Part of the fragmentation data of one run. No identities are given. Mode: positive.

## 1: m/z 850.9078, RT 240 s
141.0188 Th / 5, 259.1309 Th / 3, 340.0218 Th / 4, 341.9035 Th / 4, 341.9978 Th / 96, 342.9477 Th / 3, 343.0042 Th / 17, 360.0025 Th / 3, 367.9629 Th / 5, 368.0096 Th / 34, 369.0150 Th / 5, 381.9922 Th / 7, 382.9898 Th / 5, 385.9166 Th / 3, 386.0233 Th / 100, 387.0361 Th / 13, 398.8571 Th / 35, 399.8648 Th / 4, 399.9538 Th / 3, 400.0051 Th / 13, 401.0148 Th / 4, 424.8863 Th / 3, 426.8847 Th / 20, 427.9019 Th / 4, 444.9070 Th / 3, 467.9271 Th / 3, 468.8881 Th / 5, 512.9404 Th / 7, 595.7994 Th / 8, 613.8218 Th / 6, 639.8365 Th / 12, 657.8262 Th / 4, 661.8241 Th / 4, 679.8298 Th / 23, 687.7849 Th / 8, 753.8400 Th / 3

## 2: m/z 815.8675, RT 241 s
141.0176 Th / 3, 142.0871 Th / 4, 160.0979 Th / 5, 178.1065 Th / 21, 196.1180 Th / 4, 271.9887 Th / 2, 340.0195 Th / 5, 341.9968 Th / 100, 343.0055 Th / 10, 360.0065 Th / 2, 368.0137 Th / 27, 369.0142 Th / 3, 370.0284 Th / 52, 371.0306 Th / 4, 386.0228 Th / 52, 387.0281 Th / 8, 398.7842 Th / 3, 398.8609 Th / 46, 399.8623 Th / 4, 421.2365 Th / 3, 424.8780 Th / 5, 426.8928 Th / 35, 427.8933 Th / 4, 468.9077 Th / 2, 500.0066 Th / 3, 512.9321 Th / 2, 595.8174 Th / 2, 800.9293 Th / 5

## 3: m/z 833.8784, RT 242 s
317.9981 Th / 2, 341.9971 Th / 10, 368.0130 Th / 17, 369.0151 Th / 3, 386.0232 Th / 100, 387.0274 Th / 17, 398.8600 Th / 7, 426.8930 Th / 23, 427.8949 Th / 4, 512.9297 Th / 2, 584.9153 Th / 3, 602.9274 Th / 3, 779.8510 Th / 2

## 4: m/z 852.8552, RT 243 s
97.0239 Th / 2, 341.9995 Th / 7, 368.0113 Th / 5, 386.0244 Th / 100, 387.0241 Th / 22, 388.0289 Th / 3, 426.8918 Th / 17, 427.9025 Th / 4, 512.9302 Th / 9, 584.9155 Th / 9, 602.9196 Th / 3, 603.9241 Th / 2, 613.8124 Th / 2, 639.8344 Th / 5, 657.8534 Th / 3, 661.7791 Th / 2, 661.8292 Th / 4, 679.8252 Th / 21, 680.8311 Th / 2, 687.7900 Th / 2, 711.8086 Th / 6, 712.8185 Th / 2, 713.7997 Th / 3, 721.8317 Th / 3, 729.8460 Th / 2, 755.8109 Th / 4, 757.8389 Th / 3, 775.8454 Th / 17, 776.8622 Th / 3, 779.8541 Th / 2, 797.8605 Th / 7, 809.8715 Th / 4, 811.7767 Th / 3, 819.8513 Th / 2, 837.8516 Th / 14

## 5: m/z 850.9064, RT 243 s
341.9955 Th / 9, 368.0139 Th / 12, 369.0183 Th / 3, 386.0226 Th / 100, 387.0280 Th / 14, 398.8599 Th / 6, 426.8907 Th / 16, 427.8994 Th / 3, 512.9329 Th / 5, 584.9053 Th / 4, 602.9316 Th / 2, 679.8039 Th / 4, 679.8350 Th / 4, 711.8288 Th / 3, 713.7949 Th / 2, 737.8026 Th / 3, 755.8015 Th / 2, 775.8541 Th / 4, 797.8342 Th / 2

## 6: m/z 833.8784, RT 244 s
341.9980 Th / 7, 368.0135 Th / 18, 369.0182 Th / 3, 386.0233 Th / 100, 387.0270 Th / 18, 398.8600 Th / 6, 426.8905 Th / 19, 427.8955 Th / 3, 584.9130 Th / 5

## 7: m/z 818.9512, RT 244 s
124.0734 Th / 6, 142.0850 Th / 5, 160.0957 Th / 20, 178.1076 Th / 48, 179.1059 Th / 5, 196.1167 Th / 9, 215.1315 Th / 3, 271.9931 Th / 3, 341.9989 Th / 7, 342.0363 Th / 13, 343.0388 Th / 2, 368.0134 Th / 7, 369.0122 Th / 2, 369.9199 Th / 2, 370.0279 Th / 100, 371.0332 Th / 14, 386.0240 Th / 14, 387.0255 Th / 3, 398.8545 Th / 8, 421.2313 Th / 7, 426.8929 Th / 41, 427.8983 Th / 7, 468.9376 Th / 3, 800.9470 Th / 10, 801.9343 Th / 3, 818.9529 Th / 47

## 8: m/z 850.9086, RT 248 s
341.9963 Th / 9, 368.0146 Th / 14, 385.9605 Th / 11, 386.0241 Th / 100, 387.0270 Th / 16, 388.0400 Th / 2, 398.8647 Th / 3, 400.0171 Th / 2, 426.8112 Th / 2, 426.8858 Th / 16, 427.8994 Th / 5, 512.9266 Th / 4, 584.9097 Th / 7, 602.9124 Th / 3, 679.8264 Th / 4, 687.7972 Th / 2, 713.8196 Th / 3, 721.8417 Th / 3, 797.8596 Th / 2

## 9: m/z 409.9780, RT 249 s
142.0843 Th / 9, 160.0964 Th / 17, 163.0534 Th / 7, 163.1005 Th / 6, 168.0821 Th / 7, 177.0881 Th / 26, 178.1071 Th / 62, 191.0952 Th / 30, 196.1174 Th / 80, 197.1229 Th / 6, 215.0952 Th / 19, 215.1348 Th / 7, 231.9605 Th / 76, 232.9684 Th / 28, 246.1326 Th / 7, 247.9524 Th / 15, 248.0547 Th / 6, 264.1425 Th / 43, 271.9585 Th / 8, 271.9915 Th / 9, 274.0693 Th / 9, 283.0703 Th / 25, 299.9897 Th / 56, 300.9954 Th / 8, 316.9907 Th / 14, 317.9969 Th / 100, 319.0030 Th / 41, 320.0065 Th / 6, 342.0310 Th / 11, 358.8603 Th / 6, 370.0266 Th / 63, 371.0302 Th / 11, 388.0365 Th / 34, 389.0426 Th / 13, 390.0337 Th / 7, 398.8705 Th / 12

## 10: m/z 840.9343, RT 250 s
100.0826 Th / 2, 107.0517 Th / 2, 112.0823 Th / 2, 113.0950 Th / 2, 124.0544 Th / 2, 138.0239 Th / 2, 160.0989 Th / 2, 176.1605 Th / 2, 178.1064 Th / 6, 200.0946 Th / 5, 219.0999 Th / 2, 272.1129 Th / 2, 286.1123 Th / 3, 370.0208 Th / 4, 386.0190 Th / 2, 387.0333 Th / 2, 388.0348 Th / 3, 389.0362 Th / 2, 414.2884 Th / 2, 421.2383 Th / 2, 426.8881 Th / 2, 427.9077 Th / 2, 605.8326 Th / 2, 663.8295 Th / 32, 664.8342 Th / 6, 670.9677 Th / 2, 687.7869 Th / 2, 705.8524 Th / 2, 712.9912 Th / 2, 715.8082 Th / 2, 737.8307 Th / 2, 775.2225 Th / 2, 800.9509 Th / 2, 809.8719 Th / 4, 818.9540 Th / 3, 840.9353 Th / 100

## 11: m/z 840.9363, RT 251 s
136.0721 Th / 2, 161.1039 Th / 1, 183.1050 Th / 1, 184.0705 Th / 2, 200.0893 Th / 3, 207.1356 Th / 1, 286.1062 Th / 3, 317.9978 Th / 1, 353.1074 Th / 1, 386.0304 Th / 2, 386.1732 Th / 1, 387.0196 Th / 2, 389.0334 Th / 1, 533.9716 Th / 1, 546.2436 Th / 1, 565.2735 Th / 1, 591.1504 Th / 1, 652.5554 Th / 1, 663.8339 Th / 28, 664.7421 Th / 1, 664.8235 Th / 7, 665.8508 Th / 1, 809.8719 Th / 2, 810.9000 Th / 2, 822.9519 Th / 1, 840.9356 Th / 100

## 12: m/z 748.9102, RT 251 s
142.0685 Th / 3, 160.0592 Th / 2, 160.0968 Th / 9, 178.0814 Th / 5, 178.1056 Th / 25, 179.1134 Th / 6, 184.0545 Th / 6, 196.1173 Th / 34, 197.1027 Th / 3, 243.1196 Th / 3, 269.1324 Th / 3, 317.9892 Th / 12, 321.1389 Th / 3, 322.1520 Th / 3, 342.0055 Th / 3, 370.0215 Th / 4, 398.8602 Th / 100, 399.8723 Th / 12, 421.2310 Th / 14, 422.2407 Th / 3, 426.7939 Th / 5, 426.8920 Th / 70, 427.2717 Th / 4, 427.8968 Th / 11, 428.8834 Th / 3, 444.8993 Th / 6, 468.8546 Th / 3, 477.0897 Th / 4, 495.0954 Th / 12, 495.1776 Th / 3, 523.3041 Th / 3, 622.0303 Th / 5, 730.8837 Th / 4, 731.9282 Th / 3, 732.8525 Th / 3, 748.9070 Th / 27

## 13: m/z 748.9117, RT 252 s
110.0502 Th / 4, 129.0532 Th / 5, 130.0653 Th / 4, 138.0887 Th / 3, 142.0841 Th / 9, 160.0981 Th / 12, 178.0710 Th / 5, 178.1057 Th / 45, 184.0745 Th / 8, 196.0609 Th / 4, 196.1159 Th / 40, 220.9846 Th / 4, 226.1149 Th / 4, 265.1535 Th / 4, 271.9597 Th / 5, 300.9807 Th / 4, 301.9951 Th / 4, 318.0063 Th / 9, 322.1307 Th / 4, 398.8591 Th / 100, 399.8023 Th / 5, 399.8661 Th / 15, 421.2419 Th / 16, 422.2207 Th / 6, 426.8155 Th / 9, 426.8912 Th / 71, 427.8607 Th / 9, 427.8996 Th / 14, 444.8971 Th / 12, 468.8286 Th / 4, 495.0972 Th / 15, 522.2795 Th / 6, 622.0267 Th / 5, 730.8381 Th / 5, 730.9119 Th / 13, 748.9097 Th / 24

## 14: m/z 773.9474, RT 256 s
319.2393 Th / 3, 337.2511 Th / 17, 338.2556 Th / 4, 462.2652 Th / 100, 463.2690 Th / 33, 464.2656 Th / 9, 465.2640 Th / 2, 480.2755 Th / 43, 481.2791 Th / 13, 482.2782 Th / 4, 498.2875 Th / 29, 499.2916 Th / 9, 500.2852 Th / 3, 516.2984 Th / 10, 517.2986 Th / 3

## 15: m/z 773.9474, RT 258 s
319.2425 Th / 3, 337.2509 Th / 19, 338.2501 Th / 5, 462.2658 Th / 100, 463.2676 Th / 27, 464.2667 Th / 10, 480.2767 Th / 40, 481.2782 Th / 12, 482.2740 Th / 4, 498.2870 Th / 25, 499.2916 Th / 9, 500.2862 Th / 2, 516.2987 Th / 9, 517.3047 Th / 2

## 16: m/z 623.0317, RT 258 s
269.9379 Th / 4, 287.9486 Th / 4, 289.9440 Th / 8, 290.9294 Th / 5, 291.9366 Th / 4, 311.9491 Th / 4, 329.9596 Th / 6, 331.9539 Th / 13, 333.9521 Th / 4, 351.9567 Th / 9, 352.9444 Th / 4, 353.9591 Th / 6, 373.9651 Th / 3, 391.9762 Th / 4, 393.9713 Th / 22, 395.9658 Th / 5, 413.9752 Th / 17, 415.9707 Th / 15, 455.9891 Th / 22, 457.9837 Th / 7, 475.9941 Th / 24, 476.9967 Th / 3, 477.9886 Th / 41, 478.9922 Th / 5, 540.0056 Th / 100, 541.0078 Th / 12, 558.0176 Th / 34, 559.0197 Th / 4, 623.0328 Th / 100

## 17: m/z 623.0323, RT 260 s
125.9915 Th / 4, 269.9395 Th / 3, 287.9444 Th / 4, 289.9453 Th / 8, 290.9254 Th / 6, 291.9362 Th / 5, 292.9224 Th / 4, 311.9460 Th / 4, 331.9560 Th / 13, 333.9494 Th / 4, 349.9625 Th / 4, 351.9618 Th / 9, 353.9533 Th / 5, 371.9674 Th / 3, 373.9689 Th / 5, 393.9698 Th / 23, 395.9694 Th / 3, 411.9802 Th / 3, 413.9777 Th / 16, 415.9732 Th / 16, 455.9890 Th / 22, 457.9789 Th / 5, 475.9951 Th / 28, 476.9995 Th / 3, 477.9865 Th / 37, 478.9831 Th / 4, 540.0051 Th / 100, 541.0093 Th / 13, 558.0187 Th / 35, 559.0148 Th / 3, 623.0314 Th / 86

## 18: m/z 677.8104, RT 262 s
126.0213 Th / 16, 161.1343 Th / 4, 208.0625 Th / 4, 288.1279 Th / 4, 314.1376 Th / 5, 315.9861 Th / 13, 316.9904 Th / 9, 322.2525 Th / 4, 339.2483 Th / 5, 339.2799 Th / 5, 341.9871 Th / 9, 342.0177 Th / 4, 385.0160 Th / 4, 386.0265 Th / 20, 386.9878 Th / 5, 387.0255 Th / 4, 398.8525 Th / 9, 403.0211 Th / 4, 404.0396 Th / 4, 427.8831 Th / 4, 428.8859 Th / 5, 452.2767 Th / 6, 453.2864 Th / 4, 462.2517 Th / 4, 464.2832 Th / 25, 464.8605 Th / 10, 465.2920 Th / 8, 482.2288 Th / 6, 482.2787 Th / 11, 483.8856 Th / 4, 509.8874 Th / 4, 554.2345 Th / 4, 560.2520 Th / 5, 560.2839 Th / 5, 588.2075 Th / 4, 677.8147 Th / 100

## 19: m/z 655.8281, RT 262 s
145.0890 Th / 6, 189.0803 Th / 4, 229.1107 Th / 4, 256.9400 Th / 8, 271.9509 Th / 4, 271.9947 Th / 7, 315.9829 Th / 46, 316.9916 Th / 6, 339.9824 Th / 5, 341.9864 Th / 17, 342.9834 Th / 3, 343.0002 Th / 4, 356.0128 Th / 17, 357.0182 Th / 4, 365.9901 Th / 8, 368.0080 Th / 6, 383.8018 Th / 3, 383.8528 Th / 30, 383.9057 Th / 3, 384.0071 Th / 100, 384.8478 Th / 4, 385.0117 Th / 15, 386.0263 Th / 22, 387.0309 Th / 3, 396.8546 Th / 6, 398.8656 Th / 16, 399.8531 Th / 3, 402.0154 Th / 13, 411.8807 Th / 13, 424.8810 Th / 4, 426.8893 Th / 8, 440.8713 Th / 4, 442.8843 Th / 8, 554.2484 Th / 4, 609.8373 Th / 3, 622.0313 Th / 3

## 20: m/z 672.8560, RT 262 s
215.0888 Th / 5, 229.1153 Th / 3, 244.1356 Th / 7, 271.9618 Th / 3, 271.9889 Th / 4, 300.9959 Th / 3, 315.9794 Th / 19, 316.9785 Th / 4, 340.0158 Th / 5, 341.8817 Th / 2, 341.9192 Th / 5, 341.9955 Th / 100, 343.0008 Th / 12, 356.0168 Th / 7, 368.0142 Th / 16, 383.8517 Th / 13, 384.0088 Th / 53, 384.8541 Th / 2, 385.0090 Th / 11, 386.0256 Th / 12, 396.8556 Th / 3, 398.8597 Th / 58, 399.8617 Th / 7, 402.0185 Th / 13, 403.0304 Th / 2, 411.8823 Th / 11, 424.8764 Th / 7, 426.8913 Th / 13, 427.9029 Th / 12, 428.9153 Th / 3, 440.8576 Th / 4, 442.8804 Th / 11, 464.2824 Th / 9, 468.9085 Th / 3, 560.2596 Th / 3, 595.8075 Th / 4

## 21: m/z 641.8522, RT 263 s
107.0891 Th / 2, 109.9968 Th / 2, 131.0106 Th / 3, 175.1518 Th / 2, 196.1167 Th / 3, 199.1507 Th / 3, 209.1326 Th / 6, 239.1847 Th / 3, 256.0669 Th / 3, 261.0804 Th / 4, 271.2095 Th / 2, 271.9533 Th / 6, 329.1136 Th / 3, 337.2580 Th / 7, 341.9991 Th / 3, 347.1781 Th / 2, 369.8908 Th / 3, 370.0294 Th / 100, 370.9713 Th / 3, 371.0309 Th / 13, 397.3176 Th / 2, 398.8328 Th / 4, 398.8706 Th / 8, 399.8655 Th / 4, 412.2280 Th / 2, 412.2842 Th / 8, 413.2876 Th / 3, 425.1991 Th / 2, 426.8161 Th / 7, 426.8875 Th / 41, 427.8789 Th / 7, 430.3050 Th / 3, 536.2168 Th / 3, 554.1418 Th / 2, 554.2502 Th / 20, 556.2373 Th / 3

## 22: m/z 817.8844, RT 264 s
370.0284 Th / 100, 371.0319 Th / 17, 398.8625 Th / 2, 426.8920 Th / 26, 427.8943 Th / 4

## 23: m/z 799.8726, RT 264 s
140.0661 Th / 4, 141.0154 Th / 4, 141.0701 Th / 2, 184.0765 Th / 7, 196.1283 Th / 2, 200.1068 Th / 2, 314.9427 Th / 2, 329.9446 Th / 2, 342.0040 Th / 5, 342.0398 Th / 4, 360.9711 Th / 2, 368.0012 Th / 3, 368.0277 Th / 4, 369.0135 Th / 2, 369.9382 Th / 4, 370.0297 Th / 100, 371.0272 Th / 14, 388.0177 Th / 2, 398.8513 Th / 7, 426.8263 Th / 3, 426.8936 Th / 30, 427.8964 Th / 6, 468.8570 Th / 2, 468.9126 Th / 3, 483.9055 Th / 2, 553.8420 Th / 2, 614.3470 Th / 2

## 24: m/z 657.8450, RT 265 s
215.0931 Th / 5, 271.9567 Th / 13, 340.0187 Th / 7, 341.9971 Th / 100, 343.0020 Th / 15, 368.0128 Th / 34, 369.0164 Th / 5, 386.0230 Th / 39, 387.0261 Th / 6, 398.8602 Th / 90, 399.8645 Th / 10, 424.8759 Th / 7, 426.8915 Th / 38, 427.8948 Th / 5, 442.8873 Th / 3

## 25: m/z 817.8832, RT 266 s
370.0283 Th / 100, 371.0325 Th / 18, 386.0221 Th / 3, 398.8623 Th / 2, 426.8914 Th / 27, 427.8951 Th / 4

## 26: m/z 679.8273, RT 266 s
166.8685 Th / 3, 173.1080 Th / 2, 174.0231 Th / 2, 195.1407 Th / 3, 342.0020 Th / 9, 343.0078 Th / 6, 344.0029 Th / 3, 349.1902 Th / 2, 351.2116 Th / 6, 353.2299 Th / 36, 354.2299 Th / 4, 368.0242 Th / 3, 370.0161 Th / 3, 370.2067 Th / 3, 386.0276 Th / 4, 388.0321 Th / 4, 398.8299 Th / 3, 398.8581 Th / 3, 399.8616 Th / 4, 425.8759 Th / 2, 426.8796 Th / 4, 427.8914 Th / 4, 428.8916 Th / 4, 463.8984 Th / 3, 464.2801 Th / 3, 494.0579 Th / 4, 508.9089 Th / 2, 617.7584 Th / 6, 617.8206 Th / 22, 618.8256 Th / 5, 622.0055 Th / 3, 622.0360 Th / 3, 633.8176 Th / 19, 661.8149 Th / 3, 677.8107 Th / 12, 679.8265 Th / 100

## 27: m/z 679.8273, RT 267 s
213.1600 Th / 3, 277.2026 Th / 3, 285.0858 Th / 4, 296.2158 Th / 3, 341.9911 Th / 5, 342.0387 Th / 6, 342.9917 Th / 4, 343.9979 Th / 5, 351.2097 Th / 4, 353.2287 Th / 43, 354.2090 Th / 6, 354.2307 Th / 7, 369.1882 Th / 5, 370.0259 Th / 4, 386.0288 Th / 3, 388.0113 Th / 3, 399.8656 Th / 3, 426.8893 Th / 4, 427.8727 Th / 5, 427.9022 Th / 5, 463.8911 Th / 3, 464.2823 Th / 6, 465.2883 Th / 3, 468.9263 Th / 3, 540.0179 Th / 3, 556.2598 Th / 3, 617.8280 Th / 30, 618.8320 Th / 5, 622.0293 Th / 4, 633.7581 Th / 6, 633.8326 Th / 21, 634.7963 Th / 3, 634.8368 Th / 4, 677.7418 Th / 5, 677.7994 Th / 17, 679.8298 Th / 100

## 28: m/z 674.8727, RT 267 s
143.0731 Th / 4, 213.1166 Th / 4, 215.0974 Th / 3, 259.1187 Th / 5, 269.9821 Th / 4, 271.9561 Th / 5, 300.9944 Th / 3, 340.0171 Th / 25, 341.0213 Th / 4, 341.9988 Th / 89, 342.9615 Th / 3, 342.9996 Th / 14, 355.9986 Th / 3, 368.0126 Th / 100, 369.0154 Th / 17, 384.0115 Th / 19, 385.0132 Th / 4, 386.0161 Th / 21, 387.0315 Th / 4, 398.7609 Th / 3, 398.8580 Th / 62, 399.8666 Th / 6, 424.7802 Th / 3, 424.8736 Th / 33, 425.8808 Th / 6, 426.8926 Th / 40, 427.8977 Th / 12, 442.8841 Th / 5, 464.2651 Th / 3, 466.9216 Th / 8, 467.9359 Th / 3, 494.9139 Th / 3, 551.7853 Th / 4, 595.8097 Th / 6, 621.8328 Th / 3, 639.8370 Th / 6

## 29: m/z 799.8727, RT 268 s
141.0124 Th / 2, 184.0759 Th / 5, 342.0408 Th / 2, 368.0129 Th / 24, 369.0172 Th / 4, 369.9005 Th / 3, 370.0295 Th / 100, 371.0336 Th / 19, 372.0158 Th / 3, 388.0163 Th / 3, 398.8643 Th / 3, 426.8272 Th / 3, 426.8899 Th / 35, 427.8834 Th / 4, 496.9341 Th / 2

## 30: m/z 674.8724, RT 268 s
143.0759 Th / 6, 189.0781 Th / 4, 215.0918 Th / 4, 244.1318 Th / 8, 259.1229 Th / 5, 271.9613 Th / 8, 300.9966 Th / 6, 315.9803 Th / 4, 340.0209 Th / 33, 341.0254 Th / 7, 341.9282 Th / 5, 341.9973 Th / 100, 343.0025 Th / 16, 353.9972 Th / 4, 368.0109 Th / 92, 369.0170 Th / 15, 370.0334 Th / 5, 381.9891 Th / 62, 382.9962 Th / 16, 384.0072 Th / 14, 385.0124 Th / 4, 386.0263 Th / 21, 387.0333 Th / 4, 398.8603 Th / 67, 399.8596 Th / 10, 400.0013 Th / 28, 400.9763 Th / 5, 401.0072 Th / 4, 424.8728 Th / 34, 425.8788 Th / 5, 426.8008 Th / 4, 426.8914 Th / 63, 427.8990 Th / 14, 442.8862 Th / 4, 536.2360 Th / 4, 639.8139 Th / 4

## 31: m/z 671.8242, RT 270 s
271.9569 Th / 8, 300.9951 Th / 2, 339.9812 Th / 3, 341.9990 Th / 5, 353.9966 Th / 13, 368.0155 Th / 3, 381.9923 Th / 100, 382.9960 Th / 16, 398.8603 Th / 33, 399.8682 Th / 3, 400.0038 Th / 39, 401.0043 Th / 6, 426.8914 Th / 58, 427.8946 Th / 8, 438.8544 Th / 4

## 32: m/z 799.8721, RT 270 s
141.0194 Th / 3, 368.0144 Th / 3, 370.0296 Th / 100, 371.0327 Th / 16, 388.0339 Th / 2, 398.8670 Th / 2, 426.8923 Th / 29, 427.8947 Th / 3

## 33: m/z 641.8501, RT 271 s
197.0869 Th / 2, 200.1076 Th / 3, 258.1116 Th / 3, 271.9527 Th / 5, 370.0292 Th / 100, 371.0307 Th / 16, 398.8603 Th / 18, 426.8916 Th / 46, 427.8957 Th / 8, 462.2990 Th / 3, 463.3316 Th / 4, 526.2651 Th / 3, 554.2501 Th / 5

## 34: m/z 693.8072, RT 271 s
147.1103 Th / 5, 196.1320 Th / 5, 202.0811 Th / 5, 232.9619 Th / 6, 244.1376 Th / 16, 272.9513 Th / 10, 273.9653 Th / 5, 300.9957 Th / 15, 368.0223 Th / 5, 371.2561 Th / 8, 382.0009 Th / 5, 382.9939 Th / 6, 421.2317 Th / 8, 426.8904 Th / 7, 427.8934 Th / 8, 427.9199 Th / 7, 511.1122 Th / 5, 593.7733 Th / 7, 622.0414 Th / 9, 626.0157 Th / 5, 645.8022 Th / 6, 659.3367 Th / 5, 693.8063 Th / 100

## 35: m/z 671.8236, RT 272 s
271.9475 Th / 3, 318.0005 Th / 3, 337.2508 Th / 2, 339.9864 Th / 2, 341.9982 Th / 9, 342.9969 Th / 2, 353.9957 Th / 4, 368.0175 Th / 24, 369.0193 Th / 6, 381.9944 Th / 42, 382.9931 Th / 5, 383.8434 Th / 2, 386.0245 Th / 100, 387.0005 Th / 3, 387.0319 Th / 6, 398.8626 Th / 24, 399.8646 Th / 3, 400.0005 Th / 13, 401.0087 Th / 3, 404.0225 Th / 3, 412.2802 Th / 3, 426.8889 Th / 35, 427.8788 Th / 3, 438.8470 Th / 2, 444.9005 Th / 3, 488.2942 Th / 2

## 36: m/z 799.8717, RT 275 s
370.0280 Th / 100, 371.0313 Th / 16, 372.0329 Th / 2, 398.8606 Th / 3, 426.8911 Th / 27, 427.8953 Th / 4

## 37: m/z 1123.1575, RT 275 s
319.2424 Th / 6, 337.2498 Th / 22, 338.2537 Th / 6, 386.0253 Th / 22, 387.0276 Th / 5, 412.1822 Th / 3, 412.2827 Th / 100, 413.2864 Th / 30, 414.2927 Th / 8, 426.8850 Th / 3, 430.2912 Th / 43, 431.2976 Th / 13, 432.3077 Th / 17, 433.3172 Th / 5, 448.3053 Th / 12, 449.2994 Th / 3, 450.3200 Th / 10, 451.3209 Th / 2, 464.2795 Th / 16, 465.2860 Th / 5, 466.3141 Th / 10, 482.2889 Th / 4, 512.9222 Th / 4, 622.0308 Th / 5

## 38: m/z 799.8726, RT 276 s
370.0280 Th / 100, 371.0327 Th / 18, 398.8621 Th / 3, 426.8922 Th / 30, 427.8965 Th / 3

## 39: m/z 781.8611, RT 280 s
148.0027 Th / 4, 175.1492 Th / 3, 184.0738 Th / 38, 201.1637 Th / 6, 208.0673 Th / 3, 271.9928 Th / 3, 302.1007 Th / 3, 339.2673 Th / 7, 369.9560 Th / 11, 370.0251 Th / 100, 371.0284 Th / 17, 372.0405 Th / 3, 398.8549 Th / 4, 399.8665 Th / 3, 412.2723 Th / 4, 414.3062 Th / 4, 426.8133 Th / 3, 426.8953 Th / 21, 427.9083 Th / 4, 464.2849 Th / 46, 465.2825 Th / 17, 466.2704 Th / 5, 466.2994 Th / 4, 482.2545 Th / 3, 486.2598 Th / 13, 487.2491 Th / 9, 502.2101 Th / 5, 503.2399 Th / 5, 504.2513 Th / 9, 519.1544 Th / 3, 519.1932 Th / 3, 520.2043 Th / 4, 522.2792 Th / 10, 544.2578 Th / 10, 545.2506 Th / 4, 545.2931 Th / 3

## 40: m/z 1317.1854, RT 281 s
370.0285 Th / 100, 371.0327 Th / 17, 426.8923 Th / 10, 464.2812 Th / 74, 465.2855 Th / 23, 466.2818 Th / 7, 482.2920 Th / 12, 483.2891 Th / 3, 496.9345 Th / 33, 497.9361 Th / 5, 500.3022 Th / 2, 623.8416 Th / 9, 641.8505 Th / 6, 763.8539 Th / 2, 781.8625 Th / 42, 782.8671 Th / 10, 799.8722 Th / 29, 800.8755 Th / 7, 817.8801 Th / 4

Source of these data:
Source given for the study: animalia
MS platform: maXis
Preparation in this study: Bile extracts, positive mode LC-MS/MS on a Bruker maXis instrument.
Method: positive mode LC-MS/MS, maXis
Material: bile
Dataset: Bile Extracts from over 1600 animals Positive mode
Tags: Bile Acids, Animals, Bile Salts
MassIVE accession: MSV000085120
